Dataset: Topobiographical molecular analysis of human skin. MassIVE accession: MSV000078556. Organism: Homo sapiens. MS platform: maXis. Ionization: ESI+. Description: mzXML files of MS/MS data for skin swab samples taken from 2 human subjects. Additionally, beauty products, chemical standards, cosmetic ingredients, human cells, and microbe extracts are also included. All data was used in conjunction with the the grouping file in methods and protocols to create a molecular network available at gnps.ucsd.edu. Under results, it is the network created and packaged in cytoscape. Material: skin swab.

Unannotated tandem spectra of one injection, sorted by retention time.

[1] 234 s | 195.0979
<productMz>105.0329 106.0359 123.0429 177.0880</productMz>
<rel_int>100 7 23 5</rel_int>

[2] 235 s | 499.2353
<productMz>125.0904 127.1154 133.0813 135.1096 137.0506 154.9788 155.1075 167.0739 171.0991 175.1485 177.1090 179.0670 209.0275 210.0866 218.0919 254.1107 261.1081 262.1108 263.1129 263.1621 264.0822 265.1494 311.1601 368.2103 382.0919 387.2128 396.2107 429.2603 431.1975 470.1204 484.2829 497.2727</productMz>
<rel_int>6 7 8 7 4 6 6 6 6 7 6 6 8 6 9 6 100 29 15 5 7 7 7 5 6 4 8 11 5 7 6 10</rel_int>

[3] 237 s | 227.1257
<productMz>99.0427 99.0783 123.0772 129.0187 133.0995 137.0927 141.0289 141.9631 142.9787 147.1162 149.0587 151.0781 151.1073 153.0861 167.1021 169.0714 169.1238 175.0695 179.1440 181.1186 182.0939 186.9523 191.1423 193.0939 205.1250 207.1333 209.1538 211.1251 212.2011 225.0581 225.1487 227.1239</productMz>
<rel_int>6 6 5 6 5 4 5 6 6 8 10 5 11 6 5 7 6 5 5 5 7 5 6 6 6 9 6 6 6 9 4 100</rel_int>

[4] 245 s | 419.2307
<productMz>97.0661 105.0308 116.0646 125.0937 135.0587 139.0761 147.0439 171.1002 175.0940 185.1237 189.1141 213.1105 214.1154 227.1269 228.1290 228.1767 231.1217 232.1214 245.1374 246.1389 257.1557 261.1074 355.0908 382.2238 383.2050 384.2112 387.2329 401.2173 401.6546 402.2191 403.2210 417.2214</productMz>
<rel_int>4 6 6 6 5 8 6 9 6 4 5 33 6 50 13 4 31 9 33 7 4 5 4 4 30 8 7 100 5 35 9 5</rel_int>

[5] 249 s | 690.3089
<productMz>100.0464 118.0867 121.0607 125.0589 137.0600 149.0930 207.0973 213.1318 231.0326 251.1589 267.0789 291.0563 303.1182 346.2079 349.1981 349.2443 356.1368 357.2219 372.0656 387.1487 403.2419 409.2318 444.1961 449.7402 499.2769 520.6832 522.7949 523.2996 527.6611 543.9938 553.6584 602.3792 638.4266 656.3235 673.2034 688.3726</productMz>
<rel_int>71 87 74 71 68 71 68 81 71 71 68 74 74 71 100 71 74 77 68 77 90 81 71 68 68 74 87 97 71 71 84 74 77 84 68 71</rel_int>

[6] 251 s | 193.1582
<productMz>91.0538 99.0447 100.0732 105.0331 106.0336 119.0481 120.0539 121.0563 123.0176 129.0345 133.0616 135.1151 136.0725 160.0840 167.0789 167.9758 175.0695 175.1452 176.1470</productMz>
<rel_int>13 4 7 20 5 100 13 5 4 5 5 5 5 8 6 7 5 10 4</rel_int>

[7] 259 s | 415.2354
<productMz>103.0718 105.0024 107.0854 121.0652 125.0934 132.0489 135.0773 143.1025 148.0503 167.0329 171.1012 173.0982 179.1016 189.1082 190.1164 191.0634 213.0885 217.1182 217.1389 227.1257 236.0902 243.1206 247.1017 263.1493 279.2397 310.1264 339.2263 356.1747 358.2037 360.2121 361.2372 372.1541 379.2525 397.2257 413.2119 415.2319</productMz>
<rel_int>3 3 3 4 6 3 4 3 3 4 16 7 4 9 3 4 4 3 3 39 4 3 4 3 3 4 4 3 4 4 4 4 9 14 6 100</rel_int>

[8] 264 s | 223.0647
<productMz>95.0842 103.9739 105.0613 115.0003 120.9929 121.0650 123.0794 133.0101 135.0836 137.0018 140.0555 147.0800 149.1003 149.1318 153.0664 159.9727 164.9739 169.0365 171.0116 174.9668 175.9729 180.9768 182.0724 184.0900 201.0765 203.0883 204.1352 207.0293 207.9995 208.0349 209.0098 211.0061 214.9818 217.0652 221.1195 223.0641</productMz>
<rel_int>20 23 23 28 29 23 24 23 20 22 27 20 34 22 24 24 22 18 23 22 25 20 20 23 20 22 25 100 22 20 44 34 26 20 20 79</rel_int>

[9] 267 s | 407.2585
<productMz>101.0581 114.0598 121.1022 125.0969 139.0508 141.0807 145.0663 147.1113 149.0977 182.1259 189.1113 191.1510 229.1432 233.1435 245.1580 258.1161 273.1103 274.1035 277.2063 279.1561 315.1493 322.1264 365.0825 369.2366 370.2421 371.2299 387.2271 388.2446 390.2450 405.2291</productMz>
<rel_int>47 53 53 50 100 55 60 55 62 62 55 50 92 50 50 67 58 53 47 53 47 58 38 53 60 42 42 50 58 38</rel_int>

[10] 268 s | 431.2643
<productMz>147.0511 153.0172 169.0868 178.0546 188.0821 208.0711 215.0313 215.0663 218.0535 226.2107 241.1404 245.1426 270.2423 287.0522 288.0553 297.0360 298.2356 315.0471 327.1668 329.0684 337.0652 341.0668 342.0734 343.0408 344.0446 351.0783 357.0641 365.0350 375.2707 388.0685 401.0824 402.0912 410.9920 416.1115 429.2585 431.2620</productMz>
<rel_int>17 12 12 13 13 12 12 20 12 24 14 12 24 100 21 13 35 13 13 42 14 18 14 37 23 14 30 13 18 15 44 13 13 31 26 22</rel_int>

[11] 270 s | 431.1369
<productMz>105.0329 107.0870 109.0998 117.0670 139.0785 143.1096 189.0900 193.0526 207.0673 256.1621 287.0514 299.0889 317.1223 327.0556 328.0847 340.0573 341.0192 343.0404 353.0351 357.0589 358.0659 368.0458 377.2679 381.0743 386.0651 395.2388 395.2743 396.2778 398.1561 401.0824 413.2361 415.2338 415.2638 429.2444 429.3120 431.1347</productMz>
<rel_int>5 6 4 4 5 5 6 5 6 5 21 5 4 4 6 6 5 8 6 6 6 8 6 5 6 4 9 7 4 8 4 5 4 12 4 100</rel_int>

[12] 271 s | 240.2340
<productMz>95.0849 97.9909 102.9890 105.0340 106.0347 109.0728 117.0842 119.0826 123.0816 125.0897 135.1141 139.1089 139.1464 143.0994 163.0723 164.0781 177.1274 178.1609 189.1307 196.0781 203.1395 209.1884 215.0606 226.0913 232.0916</productMz>
<rel_int>20 21 26 76 18 30 23 27 27 18 24 21 24 25 100 73 26 25 25 26 20 23 26 24 24</rel_int>

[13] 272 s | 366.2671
<productMz>106.0729 135.0795 137.0554 158.0880 159.0794 167.0379 173.1230 179.0909 189.9875 192.1007 193.0884 212.1201 222.9722 224.1357 239.1871 243.0990 245.1832 250.1486 267.2220 284.2888 307.2389 325.0272 330.2200 344.0695 348.2534 349.2073 350.2446 363.1839 364.1769</productMz>
<rel_int>43 43 41 43 43 46 41 43 43 41 50 48 43 54 43 33 41 46 52 48 52 41 54 41 100 54 41 50 28</rel_int>

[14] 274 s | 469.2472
<productMz>126.0952 133.0858 139.0714 143.0857 143.1024 151.1098 154.0593 154.1259 157.0846 167.1432 175.1063 223.0954 246.1078 252.1588 261.1147 267.1490 292.9521 319.1363 335.1190 349.2072 351.1418 351.2201 354.1361 359.1975 385.2577 396.2578 415.2474 425.1058 426.1279 431.2462 433.3145 451.2538 451.2974 453.2458 466.2386 467.2676</productMz>
<rel_int>79 68 68 93 79 68 68 71 68 82 75 75 64 75 71 61 75 71 71 75 71 79 71 79 68 68 68 46 100 82 100 64 64 57 57 61</rel_int>

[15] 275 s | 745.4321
<productMz>121.0630 177.1116 183.1733 190.1191 240.2310 241.2345 340.1834 343.2403 343.2943 344.2970 365.2755 407.2485 425.1159 464.9744</productMz>
<rel_int>6 4 5 4 100 23 5 4 72 21 7 4 5 4</rel_int>

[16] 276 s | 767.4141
<productMz>240.2294 241.2371 262.2094 307.2705 343.3001 365.1344 365.2757 366.1357 366.2788 367.2755 497.5240</productMz>
<rel_int>18 5 5 11 9 24 100 6 18 6 4</rel_int>

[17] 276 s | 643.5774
<productMz>95.0494 99.0803 117.0907 124.0762 149.0542 188.0905 195.1050 199.1244 208.1172 219.0736 221.1344 233.1196 237.1529 239.0457 240.2307 241.2356 242.2378 266.1701 269.0550 289.0892 301.0934 307.1226 309.2132 316.0681 337.2006 343.2940 344.2960 355.0610 365.1738 397.6880 410.9682 425.1219 455.7730 589.2959 638.5978 643.5740</productMz>
<rel_int>7 6 6 8 6 7 7 7 7 6 7 7 7 6 100 22 6 7 6 6 7 6 8 7 6 85 22 6 8 6 7 7 7 6 7 11</rel_int>

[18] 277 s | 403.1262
<productMz>97.0349 151.0367 152.0672 165.0117 165.0577 175.0697 183.0261 187.0423 193.0113 193.1746 208.9988 211.0226 213.0551 217.1300 231.0580 241.0700 242.0681 251.0727 267.0678 272.0596 274.0811 284.0692 285.0371 293.2112 295.0512 301.0660 312.0662 316.0804 342.1034 353.0636 355.1812 357.0640 365.1952 370.2288 400.2458 401.2024</productMz>
<rel_int>11 12 12 13 12 11 12 14 12 11 12 16 13 12 18 100 18 13 15 11 17 11 18 12 12 21 18 16 11 12 12 19 14 11 12 12</rel_int>

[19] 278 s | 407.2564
<productMz>93.0443 121.0366 139.0500 150.0289 185.1159 209.1942 211.0145 213.0913 217.0859 219.0589 227.0775 233.1913 241.0682 245.0806 245.1370 251.2032 287.1393 324.0674 331.2325 335.1228 341.1293 345.1786 356.2308 373.2127 389.2251 389.2693 393.1574 405.1574 405.2184 405.2587 407.2505</productMz>
<rel_int>7 7 13 7 7 9 7 8 7 7 7 5 16 7 6 8 7 7 7 7 7 9 7 6 8 7 7 12 15 26 100</rel_int>

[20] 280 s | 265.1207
<productMz>95.0886 109.1025 123.0088 123.0793 123.1124 125.1392 131.9916 137.0855 140.1048 141.0241 147.0535 159.0292 163.0228 171.1145 177.0612 183.0717 185.0109 193.1933 229.0877 230.0906 240.1442 245.9152 246.1740 248.1651 250.1392 253.1383 257.0638 263.1812 265.1181</productMz>
<rel_int>5 8 5 5 6 6 5 7 5 5 5 5 5 5 6 5 5 5 25 7 5 5 5 5 5 5 4 5 100</rel_int>

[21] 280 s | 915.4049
<productMz>166.0909 173.0916 177.1007 207.1172 261.1531 273.1479 295.1536 333.2035 394.4077 395.0689 442.2078 466.6966 513.2654 514.2697 516.2801 592.3205 681.9130 732.4012 789.9850</productMz>
<rel_int>4 4 4 6 4 6 7 4 5 6 4 6 100 39 5 4 5 4 6</rel_int>

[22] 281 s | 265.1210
<productMz>95.0851 109.1019 111.0466 111.1171 123.1125 149.0567 154.0915 173.0969 177.0798 179.0005 184.9997 193.0885 203.0177 221.1543 228.0657 229.0920 238.0907 247.1245 249.1927 256.1112 258.1579 263.1278 263.1566 263.1879 265.1183</productMz>
<rel_int>6 6 8 6 5 6 6 6 6 5 5 8 6 7 5 9 6 7 7 6 6 7 6 10 100</rel_int>

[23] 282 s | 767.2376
<productMz>135.0787 143.0834 149.0930 171.0678 187.1100 198.1128 204.1040 219.1353 256.0443 269.1527 287.2261 315.1178 335.0555 365.0991 366.0990 367.1018 383.1089 395.0730 419.3127 422.2638 425.1212 426.1245 427.1282 436.1541 443.2696 455.0261 459.2259 466.8796 489.9431 531.9080 579.2086 622.3634 694.9807 714.7798 749.8511 763.4559</productMz>
<rel_int>10 8 9 9 10 9 8 8 9 9 9 9 12 97 14 10 12 22 9 15 100 19 11 9 10 11 10 11 9 10 9 9 10 10 9 9</rel_int>

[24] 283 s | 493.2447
<productMz>101.0600 111.0731 112.0475 121.0389 147.0633 151.0757 171.1121 175.1143 192.9752 194.1591 209.1165 223.1383 247.1453 259.1779 271.1036 273.1651 274.1680 281.1565 295.0898 319.2394 324.2034 347.1632 394.0724 401.2072 402.2186 403.2262 405.1368 410.1303 428.1342 456.2590 475.2684 490.2868 491.2404 491.3032 493.2396</productMz>
<rel_int>10 7 9 8 9 8 7 9 7 7 7 6 13 7 7 21 13 8 9 7 7 7 7 6 7 8 8 7 10 5 5 6 17 21 100</rel_int>

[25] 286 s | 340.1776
<productMz>105.0321 123.0426 163.0726 177.0900 178.0946 195.0983 201.1099 240.2307 338.1044</productMz>
<rel_int>26 5 7 100 7 7 16 8 5</rel_int>

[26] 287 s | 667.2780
<productMz>97.0269 124.0806 133.0848 149.0905 156.0770 165.0983 169.0584 175.0721 176.0678 177.0876 195.0687 212.1258 219.0499 237.1527 243.1451 248.1526 265.1638 295.1818 319.1859 343.2095 345.1286 346.1339 347.1317 347.1876 351.2074 394.2537 395.9886 404.2446 405.2526 436.2661 523.3268 591.5369 592.8578 600.7406 665.3090 665.3439</productMz>
<rel_int>7 12 18 7 7 7 7 8 8 8 7 7 7 7 7 7 15 7 11 7 100 11 12 10 10 7 8 7 8 7 9 8 8 8 9 8</rel_int>

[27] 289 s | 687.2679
<productMz>95.0503 102.0671 117.0929 118.0760 137.0974 139.0504 141.0715 141.0952 143.0668 199.1189 211.1196 219.1283 221.1473 224.1376 263.1622 282.1643 318.9839 346.2120 354.8851 373.2295 388.2492 399.1764 409.6515 435.2456 439.0533 451.2007 455.1295 480.0570 499.8729 509.3006 538.2134 569.1998 579.0082 617.6165 685.3802 687.2606</productMz>
<rel_int>8 9 8 10 8 8 8 8 8 8 10 7 9 7 8 7 9 10 8 8 12 8 8 8 7 7 8 9 8 8 7 7 8 9 8 100</rel_int>

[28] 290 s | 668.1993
<productMz>124.0762 143.0810 151.1131 155.0723 177.1089 212.1404 243.1173 243.1421 244.1569 258.1514 304.2061 329.8732 333.2073 385.0939 389.1779 402.2326 403.2580 421.0733 431.0787 433.1347 433.1614 439.0943 440.0935 446.0447 446.1061 447.0921 450.6852 452.1383 453.7313 455.1267 482.6826 599.3820 605.2925 649.3036 666.3263 668.1969</productMz>
<rel_int>13 10 10 14 10 11 10 11 11 12 12 11 10 10 10 13 13 12 32 10 25 19 17 10 16 11 11 11 12 58 15 11 18 16 56 100</rel_int>

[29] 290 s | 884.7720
<productMz>425.0821 440.1068 455.1308 456.1335</productMz>
<rel_int>5 12 100 19</rel_int>

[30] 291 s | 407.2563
<productMz>121.0381 121.0958 144.0912 159.0795 235.0786 266.1377 271.1069 293.1463 307.1505 308.0291 310.1613 369.1875 389.2458 390.2545 405.1331 405.2265 407.2525</productMz>
<rel_int>23 6 6 8 6 6 6 6 6 6 7 7 22 6 9 8 100</rel_int>

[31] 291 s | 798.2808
<productMz>123.0789 149.1067 155.0852 158.1005 169.0973 173.1310 184.0712 205.0852 231.0509 239.1226 241.1776 243.1557 244.8099 288.2889 304.6711 335.1883 352.2121 363.2092 365.1318 365.1920 366.1363 367.1389 367.2115 425.0764 429.2808 443.2750 455.1268 456.1278 511.2361 639.0652 643.7883 660.1649 685.9172 690.3868 753.5200 795.4352</productMz>
<rel_int>7 6 6 6 10 7 6 6 8 6 6 6 7 10 6 6 6 9 100 15 23 7 8 16 8 6 35 12 8 6 7 7 8 7 6 10</rel_int>

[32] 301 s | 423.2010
<productMz>99.0783 109.0748 117.0906 123.0352 125.0947 127.1085 135.1094 137.0972 157.1207 163.1142 171.1365 175.0273 183.0340 183.1470 195.0631 203.0940 211.0153 215.1609 225.1385 234.1830 237.1404 241.1095 249.1683 253.1446 261.1081 338.1574 341.1033 351.1334 357.1998 369.2864 382.2625 382.7408 403.2211 407.2951 421.2625 423.1967</productMz>
<rel_int>4 4 3 4 4 3 4 5 6 3 6 4 4 4 4 4 4 6 3 4 4 3 3 3 4 4 4 4 4 5 4 5 5 13 9 100</rel_int>

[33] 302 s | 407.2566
<productMz>91.0528 93.0442 95.0836 96.9760 119.0977 121.0380 122.0383 130.9976 136.0771 137.0902 139.0479 141.0714 152.0718 171.1093 173.0915 175.1273 183.0475 201.0563 207.0858 229.1476 259.0945 262.0921 285.1507 335.2426 349.2553 351.2087 353.2572 355.3117 373.1822 389.2401 390.2497 405.1724 405.2270 405.2645 407.2517</productMz>
<rel_int>4 3 5 4 3 14 3 3 3 4 5 4 3 2 3 4 3 3 4 4 3 3 3 3 4 3 3 4 3 24 8 4 14 4 100</rel_int>

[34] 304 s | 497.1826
<productMz>105.0656 111.0774 117.0886 119.0871 123.1170 171.1018 177.0879 177.1249 179.9861 189.0898 210.1040 216.0971 229.1570 231.1266 257.0658 262.1151 265.1495 273.1306 279.1334 299.1441 337.2044 350.1556 351.2130 353.2653 358.7910 369.2068 379.1171 419.2399 443.3169 458.3193 459.7548 487.5876 489.2485 495.2626 495.2806 497.1768</productMz>
<rel_int>7 10 8 7 8 9 11 9 9 10 11 8 10 7 9 9 7 8 8 8 7 8 8 7 7 7 7 8 7 8 9 7 8 8 7 100</rel_int>

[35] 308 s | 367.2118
<productMz>100.0763 123.0773 144.1008 147.0517 162.1308 164.1445 165.0679 166.0681 209.1080 211.0907 212.1087 233.1075 243.1021 250.1834 323.2286 348.2495 349.1964 349.2395 353.2354 360.1820 365.1353 365.1954 365.2381 367.2094</productMz>
<rel_int>8 9 12 7 7 7 8 9 8 7 7 7 9 8 7 6 7 6 7 7 100 13 5 39</rel_int>

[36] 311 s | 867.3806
<productMz>144.0386 173.1283 181.0902 181.1213 183.0987 209.1165 241.1559 246.0556 267.1245 268.2650 275.0625 299.1438 341.1549 371.3313 373.3322 438.1974 439.9283 451.2607 453.1656 453.2557 454.1662 454.3383 455.1756 455.2891 456.1719 461.2391 482.0451 533.1743 535.2881 632.3478 637.3622 663.3663 665.3751 740.4026 850.9977 865.5045</productMz>
<rel_int>5 5 4 5 4 6 5 5 5 12 5 4 5 5 5 9 4 6 100 6 19 8 9 5 5 5 7 4 4 5 6 4 5 5 4 6</rel_int>

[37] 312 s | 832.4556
<productMz>100.0504 105.0675 107.0845 117.0562 117.0713 119.0843 120.0893 129.0548 133.1018 135.0775 167.0918 201.1119 202.1143 207.1030 210.1383 229.0936 245.1084 255.1615 265.0521 265.1395 281.1355 401.2131 402.2204 403.2217 415.2110 416.2111 417.1845 418.2398 419.2408 423.1958 432.2370 434.2337 437.1935 678.4132 679.2316 829.7707</productMz>
<rel_int>7 7 18 7 7 50 11 15 8 40 10 17 7 7 8 6 6 10 7 7 9 53 9 9 99 36 14 51 21 100 23 9 14 6 7 7</rel_int>

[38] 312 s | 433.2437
<productMz>107.0860 108.0875 117.0670 119.0839 120.0867 135.0778 136.0817 281.1388 282.1422 289.0687 295.1237 345.0695 367.6591 415.2104 416.2155 417.2186</productMz>
<rel_int>21 7 4 100 13 34 6 14 8 4 5 7 4 33 16 5</rel_int>

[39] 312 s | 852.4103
<productMz>119.0891 424.2123 437.1912 438.1932 439.1970 440.2100 453.1695 497.5947 849.4858</productMz>
<rel_int>9 4 100 34 15 6 6 5 4</rel_int>

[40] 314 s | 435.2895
<productMz>92.0592 94.0480 95.0514 107.0844 120.9055 121.0391 135.0795 145.0641 158.9917 177.1195 181.0893 239.0857 243.0616 255.0876 264.0077 267.1570 281.1339 291.1752 294.9088 306.1755 309.1502 319.1790 325.1778 327.1023 332.1775 337.0983 390.1631 409.1605 415.2684 417.2188 417.2737 418.2773 426.2337 433.1570 433.3436 435.2844</productMz>
<rel_int>5 5 5 5 5 23 4 5 5 4 5 5 5 5 5 5 8 5 5 5 5 4 5 4 5 5 5 5 5 4 6 6 6 10 5 100</rel_int>
